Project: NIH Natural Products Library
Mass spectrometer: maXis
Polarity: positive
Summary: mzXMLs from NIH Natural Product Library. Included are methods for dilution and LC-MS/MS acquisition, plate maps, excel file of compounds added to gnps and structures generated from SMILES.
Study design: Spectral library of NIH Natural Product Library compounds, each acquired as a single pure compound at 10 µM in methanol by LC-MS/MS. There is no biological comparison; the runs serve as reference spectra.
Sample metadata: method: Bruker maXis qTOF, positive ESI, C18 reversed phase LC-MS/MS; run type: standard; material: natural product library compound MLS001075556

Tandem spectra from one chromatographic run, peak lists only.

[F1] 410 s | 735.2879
129.9943 100
178.9212 64
180.0864 100
256.9562 75
277.1105 62
303.8570 71
303.9437 64
311.2494 91
312.8667 82
321.0980 58
327.1571 62
332.8732 62
361.8104 76
371.1687 76
384.1905 69
386.1708 67
395.1594 73
413.1636 96
413.9204 56
423.2204 85
450.1470 76
486.1099 56
489.2260 64
502.7447 85
523.1868 56
537.3889 62
538.1043 65
694.4716 58

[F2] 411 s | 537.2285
107.9616 47
109.1373 44
151.0383 71
200.9514 36
216.8533 43
249.2718 30
256.9660 41
269.8044 70
272.1269 69
288.0910 44
298.2354 27
303.1846 50
311.2497 49
343.1222 43
357.1391 41
365.1878 49
369.2096 100
370.2061 56
371.1720 46
405.2448 40
419.2259 41
477.3432 60
479.0188 40
500.7479 54
503.4192 59
534.4958 39
535.2922 29
535.3336 59

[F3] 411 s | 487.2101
154.0025 82
160.0729 58
165.0438 78
173.9881 38
174.9450 64
175.0530 64
177.1129 71
183.2062 73
186.1054 47
191.0247 55
197.9775 45
214.0372 85
231.8764 53
245.1287 100
246.1362 76
268.9649 55
310.1586 78
329.2269 95
341.3217 16
353.0698 53
372.9187 20
418.8837 44
419.1933 51
442.3484 49
485.1191 56
485.2988 44

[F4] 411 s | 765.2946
161.0690 51
181.7785 78
226.9537 60
244.8421 48
250.1650 71
251.1796 65
283.2638 89
289.9418 62
329.8628 67
353.1820 49
377.1159 68
381.3055 83
391.7528 63
413.2246 38
417.8904 60
420.2126 44
497.2889 59
537.3884 100
538.4056 98
539.4028 40
540.3925 46
586.6508 49
601.3871 62
614.0355 56
683.1998 78
695.4743 62
700.5169 65
763.5758 37

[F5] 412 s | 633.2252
149.0174 54
158.9668 47
173.0705 74
200.8668 51
220.9345 47
222.1432 81
263.0151 21
282.8352 67
307.8670 91
307.9648 16
323.3275 51
355.2797 44
385.1628 61
386.1711 74
392.3281 53
462.6883 9
464.3230 60
485.9874 56
527.9545 100
550.3015 42
559.3775 72
568.3986 42
587.3934 18
593.3754 65
629.4193 39

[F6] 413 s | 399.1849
107.0887 41
116.0723 53
117.0694 42
122.1055 54
123.0817 53
131.0861 48
140.9991 40
150.9039 50
159.0975 40
160.1108 45
171.0969 41
184.1261 53
188.1503 45
212.1519 50
213.0573 45
217.0910 40
231.1044 49
233.0874 62
254.1346 41
256.8706 48
268.0324 50
283.2649 100
290.1489 47
310.3103 48
311.2851 49
316.2029 61
373.3151 45
380.3188 57

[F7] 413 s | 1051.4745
467.0464 3
537.3917 100
538.3958 41
539.3959 14
540.4001 3

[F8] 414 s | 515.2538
105.0003 24
107.9783 24
115.0249 25
121.0127 23
133.0347 15
143.0175 100
143.0817 6
144.0194 18
215.8553 11
226.9449 18
229.1992 18
449.1266 8
463.2005 11
513.2919 17
513.4677 16

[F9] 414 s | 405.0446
119.0503 6
130.0876 7
131.0519 11
135.0408 7
159.0439 19
160.0468 8
172.0458 6
185.0584 9
187.0762 8
203.0420 6
207.2294 7
213.0529 35
214.0579 10
231.0626 8
247.1086 8
256.8801 7
295.0572 13
296.0669 11
303.0996 7
304.0796 7
307.0652 9
307.0985 8
310.0889 6
321.0700 9
331.0960 28
332.0945 15
349.1064 100
350.1089 37

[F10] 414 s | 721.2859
146.0369 56
202.9485 39
224.1234 36
226.9521 100
246.9240 48
305.2816 48
308.0420 23
355.2726 55
366.4253 38
368.7995 9
412.7922 30
424.8729 77
437.8271 55
469.3030 30
472.2567 39
537.3878 92
541.8282 39
541.9302 22
553.3831 48
573.6746 41
593.0124 52
621.4512 56
663.4420 64
718.4089 69
719.5029 41
719.6257 33
719.7431 27

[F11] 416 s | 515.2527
97.1069 19
101.0190 17
105.0001 69
106.9981 18
107.0846 19
107.9684 29
115.0219 75
117.0413 16
119.0162 27
124.1214 19
128.9527 20
133.0312 43
135.0277 21
143.0158 100
144.0175 28
158.0698 20
171.9570 19
174.1221 18
184.8873 40
192.0384 16
208.9145 17
264.1517 16
283.2505 16
290.8644 16
297.1367 17
359.1958 19
434.0786 19
454.3971 19

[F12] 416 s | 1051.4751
537.3940 100
538.3973 43
539.3961 11

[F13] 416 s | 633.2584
128.9505 69
133.1035 76
158.9644 82
184.8911 78
207.0947 72
226.9547 100
248.8949 70
283.1099 76
313.6879 65
328.7469 67
334.8556 59
351.0236 72
374.2999 87
387.2163 69
398.9473 78
404.7363 80
437.2440 74
438.2434 83
453.3202 80
464.1902 70
485.6718 83
502.3705 59
525.8760 61
537.3896 61
563.3671 63
569.2970 61
585.9089 83
631.4562 85

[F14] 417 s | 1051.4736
537.3947 100
538.3945 35
539.3954 14
540.3943 3

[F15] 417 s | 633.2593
105.9403 70
123.0815 90
156.9855 68
174.9949 60
217.0995 62
223.1468 42
226.9445 45
239.1330 57
250.2718 42
287.1660 82
317.2473 47
317.8431 57
358.7881 70
360.1579 50
371.1564 58
400.1443 45
418.7938 100
437.2393 67
440.3244 47
489.8470 55
514.3692 48
538.3999 48
551.1044 50
586.2889 47
590.3632 57
595.8743 48
631.2676 45
631.4257 52

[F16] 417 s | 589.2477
119.0826 80
133.0758 75
170.8103 100
184.8901 78
298.3555 62
301.1777 84
351.1798 65
364.9480 56
371.1449 62
385.1898 67
393.1996 87
396.2839 60
409.6516 78
425.2989 58
429.2978 64
434.8372 69
464.7044 82
479.9206 60
507.4413 87
519.0244 69
530.4586 73
545.3585 78
554.8533 56
580.9662 98
581.5804 56
586.0961 85
587.2869 58
587.3737 65

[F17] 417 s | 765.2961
107.9677 48
128.0772 38
218.9833 32
250.1792 39
251.1328 41
309.1393 44
359.1388 37
378.6594 32
384.9321 45
385.1976 29
401.1841 23
421.2452 32
423.1673 45
425.3646 27
450.8568 34
469.1168 23
490.1730 23
537.3954 100
538.3860 35
557.8483 33
580.6641 42
618.7292 40
620.6317 26
707.2858 27
707.3388 45
742.9389 24
762.3903 34
763.5038 32

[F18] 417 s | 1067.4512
184.9071 32
263.0666 38
263.2022 26
283.2603 37
312.8632 24
313.1747 47
314.1883 25
315.1832 37
336.9380 42
349.2988 29
402.1613 35
477.2081 27
538.3884 25
540.4106 34
551.8569 26
552.3994 25
553.3813 85
554.3785 100
555.3716 29
555.3923 24
556.8851 27
558.6619 27
631.0377 29
638.7153 25
701.9183 24
704.6365 38
927.0193 25
1015.9650 29

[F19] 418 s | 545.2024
103.1282 9
111.8569 9
177.1261 69
185.8936 76
187.0595 64
193.0577 60
209.0466 74
254.8835 59
265.1237 78
272.0810 76
279.1651 47
282.9655 84
283.2603 78
288.1347 67
349.1835 100
350.1921 47
411.6520 50
413.2809 67
413.7626 71
451.1695 34
453.8495 59
500.3824 74
530.4265 48
538.4368 22
542.0451 28
542.2814 62
542.3231 64
543.3804 76

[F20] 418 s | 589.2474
107.9636 66
111.0837 89
184.8876 66
256.2645 75
285.2132 96
308.0450 96
310.3058 59
311.3163 82
324.2478 32
344.7682 100
354.2674 64
370.2100 41
393.2076 41
451.6856 59
453.8751 34
456.6736 57
465.0350 41
477.3778 73
511.6556 98
516.0363 45
545.3570 61
546.2654 61
554.3660 34
555.6882 43
562.6252 66
585.8024 52
586.9880 61
587.4365 75

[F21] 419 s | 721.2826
123.1147 39
156.9856 54
158.9617 34
198.0755 37
226.9656 52
242.8468 44
243.9460 100
371.1694 53
385.1587 51
392.8801 44
393.3141 54
404.1675 35
420.8533 33
427.1563 29
429.2402 31
438.8098 40
486.2242 37
505.6542 57
537.4630 40
547.0705 40
586.7943 31
597.7124 39
645.4077 33
662.7645 45
671.5242 33
708.5305 30
718.4185 41
719.4645 34

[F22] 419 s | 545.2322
147.1862 30
184.8855 53
195.1175 79
257.1925 100
302.8830 74
349.1725 88
356.2418 35
357.1690 77
381.0217 81
401.1574 67
424.4949 58
475.2885 53
491.2269 53
499.5993 88
510.4408 70
529.2355 86
542.3094 88
542.8796 40

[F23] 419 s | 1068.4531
107.9698 36
129.9898 34
134.9998 35
158.9668 26
313.1768 88
314.0614 25
314.1901 31
332.1983 28
371.1603 29
390.7999 27
470.8903 29
479.3192 29
519.6868 27
537.3682 29
537.4017 62
537.7537 25
551.1934 26
551.4254 33
553.3678 100
554.3798 51
555.3693 53
555.4114 28
556.2654 35
556.3453 28
568.8218 25
596.7639 29
616.1182 31
711.4101 30

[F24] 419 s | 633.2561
107.9616 74
127.0634 96
155.0664 53
156.9432 85
158.9617 45
181.0547 53
185.8909 89
202.9000 70
219.9859 51
226.9566 100
247.0675 51
287.2639 11
305.2777 40
353.1707 60
355.2833 83
437.2228 70
538.3908 98
613.6703 68
631.3879 62
631.4279 66

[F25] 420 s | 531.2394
105.0008 100
107.9648 65
123.1187 48
124.1392 54
128.9526 42
143.0186 50
145.0738 50
146.0584 63
155.0688 51
163.1113 40
177.0837 46
177.8500 46
184.8828 64
199.0936 43
204.9548 49
209.0553 41
212.1226 48
254.2009 41
276.1208 41
307.0747 40
338.0240 47
347.7904 41
348.7747 42
393.2076 46
406.1145 43
420.2288 43
488.3154 48
529.4125 76

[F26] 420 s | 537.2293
133.0781 75
146.0151 53
170.7922 83
181.0707 68
213.8974 64
218.1506 54
265.0200 63
294.8628 46
295.7760 64
296.9135 46
302.2841 71
320.7594 51
344.2067 71
368.9053 59
369.2036 88
377.6996 71
395.9196 64
404.0795 56
421.0125 59
459.5575 53
479.9469 63
491.0239 54
497.0269 100
521.3169 53
528.6816 58
532.7440 93
534.0724 47
535.3427 54

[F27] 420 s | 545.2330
135.0068 100
184.8828 52
194.0514 28
202.9425 60
237.1428 45
249.0612 81
250.1208 72
298.8233 62
303.1013 79
321.2194 40
324.1904 74
343.1257 90
343.2805 81
349.1836 91
385.8112 38
404.1355 38
434.6713 41
459.8007 62
461.2144 84
461.3213 81
463.1827 62
464.1812 48
471.3352 48
474.1393 50
492.3744 55
525.5927 86

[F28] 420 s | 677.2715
135.0022 53
135.1132 51
140.9020 43
158.9718 47
185.8882 77
216.9265 40
218.8596 49
230.9952 45
255.2396 65
320.8663 52
328.0794 36
328.1154 49
392.9353 44
449.1765 51
484.2425 59
523.2408 53
537.3876 100
539.4119 41
540.8272 48
554.9706 48
555.2520 49
599.1145 49
616.3257 48
642.4229 51
642.6801 69
646.6874 40
662.4571 60
675.4806 43

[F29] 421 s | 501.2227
169.9842 81
184.8882 60
185.8855 32
235.0877 34
237.1949 47
271.0676 43
307.0258 98
334.0145 64
337.8593 79
428.9104 83
431.1638 45
499.5014 100

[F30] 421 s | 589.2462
135.0045 50
147.1910 80
219.1335 74
228.1996 76
243.7532 28
252.8762 54
278.9856 58
283.2570 88
284.8167 56
328.2554 54
408.2953 58
445.2874 100
507.2980 48
549.5316 100
586.3323 88
586.3902 54
586.6553 26
586.9156 20
587.4124 58

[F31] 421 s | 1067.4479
134.9968 16
158.9641 20
184.8896 17
218.9303 15
226.9497 35
296.9066 16
301.2019 17
313.1815 73
314.1843 50
323.2487 16
371.1657 22
398.8277 19
403.2518 16
474.7766 22
488.0559 15
495.9536 16
537.3996 63
538.4001 42
552.4100 27
553.2418 18
553.3749 100
554.3805 24
555.2762 60
555.3675 23
556.2712 31
666.0991 16
784.6673 16
1000.7090 19

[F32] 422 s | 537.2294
134.8681 55
143.0149 65
144.9660 53
177.1050 65
204.9179 65
234.9932 52
245.9832 77
277.1703 65
279.0456 63
289.9181 60
315.7603 53
332.3000 58
348.9086 70
355.1747 60
359.1655 62
359.2673 50
363.0079 63
370.2025 72
409.3055 53
427.3745 60
474.1569 60
488.0957 53
495.0678 67
515.3901 57
518.7664 50
519.0565 100
534.8409 60
535.3243 97

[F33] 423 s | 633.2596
129.9853 82
149.9859 67
186.8855 90
215.9720 53
218.9186 88
218.9952 57
243.1168 69
249.8849 100
269.1705 47
269.8665 49
296.9033 55
301.1399 98
323.3418 45
328.2382 63
441.1980 92
465.0179 55
537.4124 63
544.4112 69
548.9110 31
577.1113 65
584.9022 69
586.9882 63
603.5511 45
615.3578 67
625.6301 73
631.0880 61
631.4231 76
631.4581 78

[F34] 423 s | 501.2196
127.0096 59
128.9504 61
136.9447 91
184.8945 67
197.1495 91
230.9892 80
247.8785 17
287.7803 91
295.9986 44
305.1492 87
312.6980 100
332.3580 52
340.2636 67
411.7976 67
421.8339 70
426.8809 61
433.4897 74
435.3024 56
445.1406 78
455.3222 72
463.4356 59
492.3878 37
494.5410 41
498.3102 20
499.3014 67
499.3593 48
501.2261 67

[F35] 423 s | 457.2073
130.0784 93
177.0520 100
184.8856 64
212.9293 49
230.9257 52
297.0508 98
300.1322 43
318.2585 38
328.0651 44
331.7161 34
368.1203 8
372.1581 54
398.8676 75
403.4358 43
409.9701 41
439.7360 16
441.1311 64
453.3538 44
455.2883 54
455.4284 28
455.6706 39

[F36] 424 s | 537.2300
131.1657 52
150.0907 65
152.1041 75
158.9794 45
159.0070 74
175.0450 55
177.0864 66
186.0837 51
200.9542 58
219.0600 46
232.1279 68
234.9932 45
242.9306 55
282.2798 62
342.7867 75
369.1986 86
370.2080 100
375.3593 78
388.9373 74
414.6742 58
419.2014 45
421.6949 48
486.9268 45
509.0165 58
533.7552 78
534.3762 48
535.5040 74
537.2301 54

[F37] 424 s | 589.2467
184.8883 88
292.9215 100
296.8381 48
329.9025 60
331.1436 32
399.8579 54
404.8722 70
405.8259 50
415.2215 72
425.3320 26
428.1360 10
447.0154 56
496.0469 46
515.2546 98
518.9749 74
545.1823 90
555.3600 66
555.8667 38
560.3900 42
561.3656 54
565.3857 68
568.0248 74
575.6492 74
580.2616 40
582.0129 38
586.3856 68
586.5254 22
587.0412 18

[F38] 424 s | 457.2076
152.0403 65
255.2238 39
261.1142 88
262.1250 49
289.2982 53
315.2760 9
318.3686 58
356.1618 23
359.9429 100
382.0365 9
451.3051 9
453.9897 32
455.1821 49
455.3052 70

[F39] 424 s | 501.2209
137.1334 100
153.0186 20
158.9718 98
165.0220 10
219.1425 73
255.9397 33
293.9409 35
301.6789 37
311.0987 63
375.3092 41
425.2910 71
443.3494 67
465.2326 27
481.1949 65
481.8019 90
499.3681 49

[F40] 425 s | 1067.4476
129.9831 19
172.1266 23
227.0886 26
283.1198 19
287.6824 20
290.8609 22
352.8417 21
405.2006 19
414.7999 18
423.9048 24
448.8098 20
488.8831 19
505.5828 20
537.1033 23
537.4191 19
538.3864 39
553.2467 26
553.3716 100
554.3715 54
555.3796 20
556.2562 22
556.2938 27
558.7610 32
572.2781 24
575.1288 26
643.9020 27
714.4021 22
1048.8344 19

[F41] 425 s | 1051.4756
537.3939 100
538.3975 42
539.3951 12
540.3929 3

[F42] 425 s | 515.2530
105.0002 7
111.0816 6
115.0199 24
117.0198 4
130.9353 7
133.0323 9
133.0474 10
143.0157 100
144.0161 8
145.0121 14
161.0195 8
329.2161 7
340.2893 6
453.2945 4
513.2777 9
513.3544 6
513.4897 5

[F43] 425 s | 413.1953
99.9357 76
126.9760 49
137.0099 100
153.0039 44
155.0168 59
201.0135 54
258.0007 61
283.0695 56
325.1552 58
367.0500 36
369.1387 58
371.1488 64
372.1581 39
373.1454 58
404.8522 78

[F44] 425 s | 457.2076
128.0908 6
147.0680 51
149.1364 35
184.8883 100
198.1316 43
309.2165 61
331.1436 41
341.2629 26
391.9497 10
451.2966 56

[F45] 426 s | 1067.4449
226.9537 18
234.9688 13
306.3045 17
313.1769 31
346.2481 14
420.1800 16
429.0465 13
498.8879 14
511.1112 14
537.3785 18
537.4067 13
538.3993 24
539.3843 16
553.2544 100
553.3601 48
554.2641 42
554.3568 23
554.3994 16
555.2624 14
555.3801 27
556.3570 14
556.9230 12
557.2800 13
592.8033 24
625.1423 16
633.1747 16
725.7617 13
874.2374 13

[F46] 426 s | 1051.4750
537.3939 100
538.3973 34
539.3939 14
540.3953 3

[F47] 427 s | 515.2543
104.9981 20
115.0219 23
116.0233 12
119.0132 11
133.0291 14
143.0155 100
144.0237 15
145.0113 14
151.9716 9
154.0495 16
161.0274 26
162.0278 12
177.0255 11
184.8829 10
230.1159 8
238.9639 10
250.8706 8
267.2247 8
275.1792 10
367.8054 8
369.2840 9
412.8969 8
470.2386 16
487.8627 11
496.4223 11
512.3313 6
513.3318 11
513.3905 11

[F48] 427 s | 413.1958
119.0827 100
158.9769 91
251.1039 66
260.9823 86
311.7344 11
329.0680 64
337.2305 84
375.2206 34
399.4839 52
410.4699 77
411.3212 66

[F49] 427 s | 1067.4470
175.0319 8
176.0365 6
198.0307 8
227.9592 6
230.1219 7
233.9326 7
289.8740 9
355.0246 7
360.7438 9
375.9418 8
385.2604 6
419.1770 9
429.8880 8
439.8446 7
453.9600 8
471.1799 8
485.8470 7
493.1433 7
508.8684 9
552.4044 6
553.2546 100
553.3683 27
553.4808 8
554.2551 22
554.3622 9
555.3543 6
555.3952 6
571.2549 7

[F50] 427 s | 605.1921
115.1499 26
142.9387 23
176.9964 22
179.0092 14
180.9985 28
199.0656 35
241.0915 20
242.9275 20
250.2972 15
257.0745 23
337.1026 18
339.8195 21
341.3070 28
351.3703 9
356.7706 24
371.1451 15
373.1954 19
421.3394 14
451.1867 20
469.3240 25
526.2136 19
537.3939 100
538.3900 58
538.4233 14
539.4120 21
541.4200 23
601.9924 29
603.4218 25

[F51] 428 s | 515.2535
100.0272 16
105.0045 33
109.9727 15
115.0226 38
133.0276 8
140.8335 14
143.0153 100
144.0178 14
144.0425 12
145.0163 19
145.1026 11
145.1746 8
161.0261 26
172.1161 9
184.8991 17
185.8882 10
201.1010 6
223.9414 12
306.8900 11
320.2464 13
323.1808 7
328.8694 9
329.2052 8
365.2486 12
378.6828 9
399.8897 7
432.4171 7
482.2869 11
